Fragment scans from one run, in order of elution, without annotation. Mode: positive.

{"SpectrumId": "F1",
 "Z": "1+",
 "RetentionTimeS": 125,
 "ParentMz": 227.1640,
 "peakList": [[57.0342, 984], [69.0340, 744], [69.0704, 934], [71.0497, 1061], [81.0704, 781], [83.0495, 797], [93.0701, 846], [95.0495, 1346], [95.0858, 1539], [99.0809, 772], [107.0857, 3593], [109.1013, 3015], [111.0804, 939], [121.1012, 9999], [122.1045, 743], [123.1168, 1025], [125.0961, 1075], [133.1010, 1749], [135.0806, 758], [135.1166, 1120], [137.0961, 2013], [139.1117, 1069], [147.1165, 1256], [149.1324, 1783], [151.1116, 4875], [163.1479, 941], [173.1321, 2284], [191.1428, 2097]]}

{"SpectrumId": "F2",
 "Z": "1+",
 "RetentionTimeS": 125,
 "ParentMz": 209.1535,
 "peakList": [[57.0342, 1237], [69.0704, 1477], [81.0703, 1493], [83.0496, 1258], [93.0702, 1866], [95.0494, 2107], [95.0858, 1835], [97.0651, 2185], [107.0858, 5087], [109.0650, 6039], [109.1013, 3913], [121.1013, 9999], [131.0856, 1466], [133.1010, 3213], [135.0806, 2019], [135.1167, 2023], [137.0959, 2247], [147.1165, 1319], [149.1325, 4382], [151.1116, 3257], [153.0910, 2998], [163.1480, 2389], [173.1323, 3957], [185.9278, 1579], [186.9272, 1284], [191.1428, 6464], [203.9382, 3823], [209.1535, 3230]]}

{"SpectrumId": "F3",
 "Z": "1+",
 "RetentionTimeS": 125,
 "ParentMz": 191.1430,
 "peakList": [[57.0341, 896], [61.0112, 1449], [69.0341, 1359], [69.0705, 951], [71.0497, 1924], [81.0703, 1063], [93.0703, 1277], [95.0857, 1500], [105.0701, 2365], [105.9632, 890], [107.0857, 3991], [119.0856, 2702], [121.0649, 1003], [121.1013, 3779], [131.0855, 3823], [133.1011, 6537], [135.0804, 1420], [135.1166, 1572], [145.1010, 2047], [147.1167, 3664], [149.0960, 1341], [149.1325, 1822], [150.9511, 1114], [158.1090, 1542], [163.1483, 1202], [173.1323, 7885], [174.1352, 898], [191.1429, 9999]]}

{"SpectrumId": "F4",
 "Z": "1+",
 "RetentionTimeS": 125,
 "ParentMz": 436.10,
 "peakList": [[61.0290, 169], [73.0289, 1774], [123.0441, 276], [147.0443, 202], [191.0336, 834], [243.0653, 135], [255.0657, 138], [303.0495, 9999], [304.0529, 3430], [305.0532, 315], [395.1129, 108]]}

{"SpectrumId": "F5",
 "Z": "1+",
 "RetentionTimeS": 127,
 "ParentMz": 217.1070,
 "peakList": [[55.0549, 997], [61.0112, 101], [64.0717, 164], [64.0754, 163], [67.0548, 180], [73.0290, 138], [83.0496, 1944], [83.0860, 253], [85.0652, 396], [87.0445, 471], [89.0237, 425], [89.0601, 890], [101.0600, 1455], [111.0442, 6689], [112.0476, 332], [113.0600, 246], [127.0754, 734], [129.0546, 543], [137.0597, 166], [139.0003, 130], [155.0701, 9999], [156.0735, 677], [157.0108, 984], [173.0807, 4060], [174.0840, 304], [199.0961, 315], [217.1067, 2062]]}

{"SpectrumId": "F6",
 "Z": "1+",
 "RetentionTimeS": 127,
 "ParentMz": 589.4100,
 "peakList": [[588.4091, 9999], [589.4121, 7587]]}

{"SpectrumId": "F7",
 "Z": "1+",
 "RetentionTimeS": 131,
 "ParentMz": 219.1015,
 "peakList": [[61.0112, 465], [63.9958, 666], [129.0699, 1277], [131.0854, 2961], [134.9559, 903], [141.0698, 1788], [150.9509, 698], [152.9667, 345], [157.0108, 648], [157.0645, 1777], [158.0725, 721], [159.0064, 1410], [159.0803, 3000], [160.0519, 355], [161.0960, 388], [169.0644, 1304], [170.0721, 633], [174.0674, 4934], [175.0747, 1311], [186.0669, 1219], [188.0826, 361], [189.0907, 9999], [190.0939, 1063], [191.1064, 561], [192.9611, 679], [201.0907, 4052], [202.0941, 511], [219.1013, 4223]]}

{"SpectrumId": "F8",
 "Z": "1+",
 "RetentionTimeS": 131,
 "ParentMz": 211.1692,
 "peakList": [[55.0549, 622], [67.0547, 803], [69.0340, 793], [69.0704, 1647], [71.0497, 500], [81.0703, 1523], [83.0496, 978], [83.0859, 915], [93.0702, 651], [95.0858, 3459], [105.0701, 493], [107.0858, 1963], [109.0649, 1285], [109.1014, 9999], [110.1045, 510], [119.0856, 1882], [121.1012, 1196], [123.0806, 1305], [123.1168, 1500], [133.1011, 1717], [135.1167, 7353], [136.1201, 533], [137.0960, 1667], [149.1322, 632], [151.1117, 1141], [151.1479, 1433], [175.1479, 1681], [193.1586, 1194]]}

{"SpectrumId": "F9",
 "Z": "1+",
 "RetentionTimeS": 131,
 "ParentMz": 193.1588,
 "peakList": [[55.0548, 1191], [63.9022, 1548], [69.0341, 1016], [69.0704, 1761], [81.0704, 2074], [83.0496, 2254], [83.0859, 1355], [93.0702, 1263], [95.0858, 4668], [105.0701, 1299], [107.0858, 3425], [109.0650, 1725], [109.1014, 7109], [111.0804, 854], [119.0855, 5141], [121.1013, 3474], [123.0804, 3247], [123.1166, 1516], [133.1010, 3940], [135.0439, 904], [135.1167, 9999], [136.1197, 761], [137.0959, 2863], [149.1323, 1867], [151.1114, 1043], [151.1475, 851], [175.1479, 5703], [193.1586, 9428]]}

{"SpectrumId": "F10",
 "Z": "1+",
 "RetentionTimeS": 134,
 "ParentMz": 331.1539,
 "peakList": [[64.0179, 1499], [91.0545, 1435], [95.0497, 741], [109.0651, 720], [119.0491, 2064], [129.0699, 1507], [137.0595, 9999], [149.0596, 1520], [151.0752, 9901], [157.0645, 2208], [161.0594, 1885], [163.0751, 2790], [174.0671, 961], [189.0907, 3020], [193.1005, 839], [195.0801, 2455], [221.0596, 1786], [221.0950, 1794], [223.0752, 1561], [225.0905, 1380], [227.1063, 5556], [249.0900, 961], [253.0858, 2971], [253.1221, 3535], [255.1010, 2829], [267.1010, 1113], [272.1035, 697], [285.1115, 2084]]}

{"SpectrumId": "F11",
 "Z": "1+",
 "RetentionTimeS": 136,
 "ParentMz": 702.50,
 "peakList": [[701.4932, 9999], [702.4963, 8144]]}

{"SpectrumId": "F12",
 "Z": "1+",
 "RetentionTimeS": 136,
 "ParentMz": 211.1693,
 "peakList": [[55.0549, 738], [67.0549, 822], [69.0341, 863], [69.0705, 1672], [81.0705, 1590], [83.0496, 1561], [83.0861, 1119], [93.0703, 788], [95.0860, 3286], [105.0702, 542], [107.0858, 1909], [109.0651, 1390], [109.1015, 9999], [110.1048, 704], [119.0857, 2328], [121.1013, 978], [123.0806, 1443], [123.1169, 1020], [133.1012, 2027], [135.1169, 7363], [136.1200, 552], [137.0961, 1902], [149.1324, 752], [151.1117, 1112], [151.1482, 1481], [167.0706, 596], [175.1481, 1900], [193.1589, 1261]]}

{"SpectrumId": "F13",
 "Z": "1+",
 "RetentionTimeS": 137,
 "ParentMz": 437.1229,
 "peakList": [[63.9012, 570], [96.0811, 121], [114.0912, 316], [119.0494, 121], [121.0286, 795], [123.0441, 1240], [147.0440, 1011], [148.0468, 100], [163.0389, 162], [165.0185, 167], [165.0547, 351], [179.0338, 138], [191.0338, 9999], [192.0372, 698], [203.0333, 211], [205.0502, 122], [207.0655, 249], [221.0446, 330], [233.0443, 176], [243.0646, 584], [285.0756, 162], [317.0641, 113], [343.0804, 202], [395.1110, 178]]}

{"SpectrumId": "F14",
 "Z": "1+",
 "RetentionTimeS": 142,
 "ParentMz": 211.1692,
 "peakList": [[55.0549, 674], [67.0547, 828], [69.0340, 682], [69.0704, 1514], [81.0702, 1799], [83.0495, 1279], [83.0859, 1044], [85.0651, 478], [93.0702, 791], [95.0858, 3181], [97.1014, 410], [107.0857, 1784], [109.0649, 1385], [109.1013, 9999], [110.1046, 568], [119.0855, 2213], [121.1012, 1041], [123.0804, 1273], [123.1167, 1046], [133.1010, 1854], [135.1166, 7646], [136.1200, 497], [137.0959, 1710], [149.1323, 727], [151.1115, 1094], [151.1477, 1472], [175.1478, 1573], [193.1584, 1211]]}

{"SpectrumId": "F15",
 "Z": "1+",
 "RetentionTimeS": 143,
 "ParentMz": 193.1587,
 "peakList": [[55.0548, 1333], [61.0113, 1880], [67.0548, 996], [69.0340, 1589], [69.0705, 1691], [81.0703, 3154], [83.0496, 2517], [83.0859, 1542], [93.0702, 1239], [95.0858, 4682], [105.0700, 1172], [107.0857, 3291], [109.0649, 1816], [109.1013, 8114], [111.0806, 1064], [119.0856, 5004], [121.1012, 3283], [123.0805, 3762], [123.1168, 1305], [129.0733, 1058], [133.1011, 4428], [135.1167, 9999], [137.0959, 3308], [149.1323, 2315], [151.1117, 1350], [151.1477, 1139], [175.1479, 5112], [193.1585, 8144]]}

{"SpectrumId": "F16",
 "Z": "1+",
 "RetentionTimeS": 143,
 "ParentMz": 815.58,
 "peakList": [[767.8814, 52], [815.5795, 9999]]}

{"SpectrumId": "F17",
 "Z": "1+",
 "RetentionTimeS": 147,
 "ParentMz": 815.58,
 "peakList": [[65.8556, 141], [815.5791, 9999]]}

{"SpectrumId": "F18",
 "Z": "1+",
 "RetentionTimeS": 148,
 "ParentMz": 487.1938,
 "peakList": [[63.0844, 363], [114.0915, 1876], [348.1685, 393], [363.1215, 481], [382.1359, 1996], [383.1430, 867], [394.1404, 2854], [397.1246, 2110], [411.1416, 490], [412.1487, 9999], [413.1509, 1465], [447.8676, 425], [487.1926, 4499]]}

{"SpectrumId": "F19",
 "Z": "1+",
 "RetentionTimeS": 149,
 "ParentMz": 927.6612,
 "peakList": [[64.5507, 109], [927.6606, 9999]]}

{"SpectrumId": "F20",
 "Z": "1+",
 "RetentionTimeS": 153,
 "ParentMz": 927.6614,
 "peakList": [[65.9242, 133], [927.6606, 9999]]}

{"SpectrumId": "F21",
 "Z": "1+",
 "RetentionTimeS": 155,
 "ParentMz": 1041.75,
 "peakList": [[1040.7446, 8232], [1041.7473, 9999]]}

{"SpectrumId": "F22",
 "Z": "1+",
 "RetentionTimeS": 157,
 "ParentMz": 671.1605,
 "peakList": [[119.0490, 874], [147.0439, 1234], [175.0387, 6440], [176.0420, 153], [207.0648, 9999], [208.0682, 650], [303.0492, 6635], [304.0526, 444]]}

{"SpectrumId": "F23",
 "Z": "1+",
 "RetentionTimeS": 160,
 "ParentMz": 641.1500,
 "peakList": [[63.9205, 1909], [114.0911, 699], [145.0280, 2408], [177.0542, 9999], [178.0577, 432], [182.1578, 120], [228.1588, 156], [303.0491, 4687], [304.0522, 220], [602.9404, 104]]}

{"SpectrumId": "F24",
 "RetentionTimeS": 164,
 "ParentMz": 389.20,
 "peakList": [[107.1227, 278], [114.0912, 2114], [115.0941, 266], [151.0753, 619], [175.0754, 473], [176.0821, 1212], [177.0907, 9999], [178.0940, 622], [181.0855, 1398], [195.1017, 1634], [201.1276, 281], [207.1009, 4646], [209.1669, 318], [361.3832, 303]]}

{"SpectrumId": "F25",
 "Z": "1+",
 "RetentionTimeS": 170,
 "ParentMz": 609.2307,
 "peakList": [[114.0912, 957], [175.0367, 375], [189.0518, 236], [267.0379, 229], [288.8476, 216], [301.0705, 424], [363.1185, 453], [379.1133, 1240], [381.1299, 391], [382.1380, 2531], [383.1445, 497], [394.1380, 3076], [395.1403, 375], [397.1248, 4218], [398.1306, 402], [404.2513, 204], [411.1405, 807], [412.1479, 9999], [413.1544, 1655], [423.1879, 213], [425.1573, 311], [530.1521, 245], [609.2296, 2297]]}

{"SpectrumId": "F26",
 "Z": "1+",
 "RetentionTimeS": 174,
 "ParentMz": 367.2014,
 "peakList": [[105.0701, 227], [114.0910, 479], [139.1838, 201], [160.1120, 233], [182.0835, 769], [183.0899, 300], [185.8703, 216], [197.0419, 245], [229.0739, 209], [229.9940, 281], [289.1676, 254], [290.1748, 212], [291.1845, 3574], [307.1792, 1156], [335.1794, 418], [349.1896, 2069], [350.1979, 9999], [351.2008, 1296], [367.2016, 9203]]}

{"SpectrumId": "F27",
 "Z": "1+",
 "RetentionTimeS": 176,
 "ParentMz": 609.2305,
 "peakList": [[114.0914, 873], [175.0363, 744], [247.2533, 232], [363.1188, 782], [367.1149, 450], [379.1139, 813], [381.1277, 241], [382.1373, 2153], [383.1432, 320], [394.1395, 2364], [395.1408, 407], [397.1243, 3193], [398.1270, 305], [411.1412, 434], [412.1484, 9999], [413.1521, 1573], [425.1564, 749], [441.7119, 221], [609.2267, 1509]]}

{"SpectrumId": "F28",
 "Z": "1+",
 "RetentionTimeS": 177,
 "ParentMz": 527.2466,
 "peakList": [[335.0945, 139], [395.2034, 1236], [396.2071, 65], [527.2454, 9999]]}

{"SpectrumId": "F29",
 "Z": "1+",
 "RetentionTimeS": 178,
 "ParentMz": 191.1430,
 "peakList": [[61.0113, 1262], [67.0548, 969], [71.0496, 1838], [81.0703, 715], [85.0651, 1013], [93.0701, 983], [95.0493, 1301], [95.0858, 1285], [105.0701, 1479], [105.9631, 1099], [107.0856, 4279], [109.0649, 1185], [109.1013, 6210], [119.0858, 751], [121.0647, 790], [121.1012, 3979], [123.0804, 1300], [131.0853, 3423], [133.1011, 3320], [135.0803, 5190], [145.1009, 1169], [147.1166, 2102], [149.0956, 1121], [149.1322, 1791], [150.9507, 1174], [158.1091, 701], [173.1322, 4873], [191.1427, 9999]]}

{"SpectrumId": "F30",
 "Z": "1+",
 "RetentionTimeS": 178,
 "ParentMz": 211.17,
 "peakList": [[55.0548, 732], [67.0547, 876], [69.0339, 782], [69.0703, 1655], [71.0496, 928], [81.0702, 1727], [83.0496, 1233], [83.0858, 1042], [93.0702, 928], [95.0857, 3466], [99.0807, 616], [107.0856, 2081], [109.0649, 1546], [109.1012, 9999], [110.1045, 729], [119.0854, 2203], [121.1012, 1107], [123.0803, 1400], [123.1166, 1642], [133.1010, 2096], [135.1166, 8124], [136.1201, 734], [137.0959, 1942], [149.1322, 698], [151.1116, 958], [151.1477, 1448], [175.1479, 2106], [193.1585, 1274]]}

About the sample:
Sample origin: Euphorbiaceae
MS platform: Q-Exactive Plus
Preparation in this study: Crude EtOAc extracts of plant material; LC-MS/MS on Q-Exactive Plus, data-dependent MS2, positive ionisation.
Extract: ethyl acetate
Material: plant crude extract
Setting: New Caledonia
Method: Q-Exactive Plus, ddMS2, positive mode
Project: New Caledonian Euphorbiaceae part2
